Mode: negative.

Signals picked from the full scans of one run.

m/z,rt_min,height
200.857,17.53,9.9e1
669.490,17.58,1.4e2
223.800,17.60,5.4e1
114.937,17.61,7.5e1
214.836,17.61,6.5e1
123.904,17.61,7.9e1
125.901,17.61,6.9e1
223.804,17.61,5.9e1
134.864,17.61,5.8e1
132.867,17.62,7.2e1
405.269,17.63,1.5e2
132.869,17.63,5.5e1
697.484,17.71,3.3e2
805.624,17.71,6.6e1
719.471,17.71,6.4e1
763.574,17.72,7.8e1
144.924,17.73,5.7e1
199.854,17.77,5.8e1
199.851,17.78,6.5e1
190.891,17.82,9.7e2
342.818,17.82,3.9e2
148.901,17.82,2.5e2
697.614,17.82,1.8e2
923.460,17.82,1.1e2
833.531,17.82,7.0e1
180.863,17.83,6.1e2
178.865,17.83,4.7e2
182.860,17.83,4.5e2
134.874,17.83,3.8e2
138.869,17.83,3.4e2
184.859,17.83,1.7e2
140.869,17.83,1.6e2
322.764,17.83,9.2e1
102.950,17.83,8.6e1
170.833,17.83,5.6e2
172.831,17.83,4.8e2
168.837,17.83,3.9e2
174.830,17.83,2.4e2
135.903,17.83,8.2e1
115.922,17.84,6.8e1
116.928,17.85,1.5e2
127.872,17.86,1.3e2
206.826,17.86,5.0e1
179.846,17.86,4.6e1
201.803,17.87,2.8e2
241.799,17.87,1.0e2
164.835,17.88,4.7e2
193.816,17.88,1.4e2
158.848,17.88,1.3e2
267.745,17.88,9.4e1
198.813,17.88,8.2e1
163.845,17.88,5.5e1
160.838,17.89,7.3e2
199.801,17.89,6.2e2
125.874,17.89,1.6e2
141.868,17.89,7.4e1
143.867,17.89,4.6e1
176.838,17.90,5.7e1
126.881,17.91,1.1e2
128.878,17.91,6.7e1
207.834,17.91,5.8e1
541.702,17.94,5.0e1
180.900,17.94,8.7e1
136.911,17.94,8.0e1
253.837,17.94,5.6e1
173.871,17.97,9.4e1
420.786,17.97,4.9e1
525.709,17.97,4.7e1
102.949,17.98,1.5e2
297.831,17.98,5.7e1
469.782,17.98,5.6e1
615.697,17.98,5.5e1
218.869,17.99,6.8e1
615.707,17.99,4.8e1
146.937,18.00,1.3e2
352.855,18.00,7.1e1
218.866,18.00,6.4e1
190.928,18.00,1.6e2
263.867,18.00,1.2e2
716.633,18.00,4.9e1
424.781,18.00,4.8e1
145.931,18.00,4.7e1
146.939,18.01,1.3e2
262.859,18.01,1.1e2
453.783,18.01,7.2e1
541.716,18.01,5.9e1
217.862,18.02,9.0e1
307.855,18.04,1.2e2
570.711,18.05,8.5e1
174.879,18.05,5.2e1
307.858,18.10,9.3e1
469.779,18.10,4.9e1
137.009,18.12,4.6e1
217.864,18.19,5.5e1
137.007,18.27,5.1e1
190.927,18.30,6.7e1
137.010,18.60,4.8e1
102.952,18.71,5.2e1
137.009,18.99,5.7e1
